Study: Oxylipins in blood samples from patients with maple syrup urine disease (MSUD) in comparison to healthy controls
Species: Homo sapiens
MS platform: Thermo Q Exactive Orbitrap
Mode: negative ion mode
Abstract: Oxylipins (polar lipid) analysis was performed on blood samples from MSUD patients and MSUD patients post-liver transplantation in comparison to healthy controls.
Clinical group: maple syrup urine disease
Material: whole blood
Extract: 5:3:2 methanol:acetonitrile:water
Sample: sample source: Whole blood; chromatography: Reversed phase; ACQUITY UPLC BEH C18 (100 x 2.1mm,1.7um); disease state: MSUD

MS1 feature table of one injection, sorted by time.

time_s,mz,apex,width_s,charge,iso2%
4,385.851,6.2e4,17,-,-
7,104.024,5.3e4,4,-,-
8,246.125,5.5e4,3,-,-
8,146.982,5.5e4,5,-,-
8,226.083,5.4e4,3,-,-
9,150.074,5.3e4,5,-,-
10,118.058,5.6e4,7,-,-
10,559.904,5.6e4,8,-,-
10,114.055,5.4e4,8,-,-
11,126.074,5.6e4,14,-,-
11,132.980,5.5e4,7,-,-
12,287.952,5.8e4,7,-,-
12,253.120,6.0e4,6,-,-
12,109.003,5.5e4,6,-,-
12,132.019,5.5e4,6,-,-
12,295.141,5.5e4,8,-,-
13,280.131,5.3e4,11,-,-
14,114.074,5.3e4,8,-,-
14,177.102,5.5e4,4,-,-
14,279.146,5.4e4,3,-,-
15,144.922,6.0e4,10,-,-
15,195.096,5.7e4,4,-,-
16,150.074,5.5e4,7,-,-
17,156.040,5.4e4,8,-,-
17,118.058,5.4e4,2,-,-
18,135.044,5.4e4,5,-,-
18,205.839,5.9e4,11,-,-
19,225.099,7.2e4,10,-,-
19,199.072,1.2e5,32,-,-
19,248.115,8.2e4,28,-,-
19,252.099,7.3e4,22,-,-
19,239.115,6.8e4,16,-,-
19,290.126,6.6e4,9,-,-
19,128.045,6.3e4,7,-,-
19,258.136,5.8e4,3,-,-
19,185.056,5.4e4,8,-,-
19,237.099,1.9e5,29,-,-
20,293.126,5.4e4,5,-,-
20,104.042,8.0e4,26,-,-
20,211.072,6.5e4,2,-,-
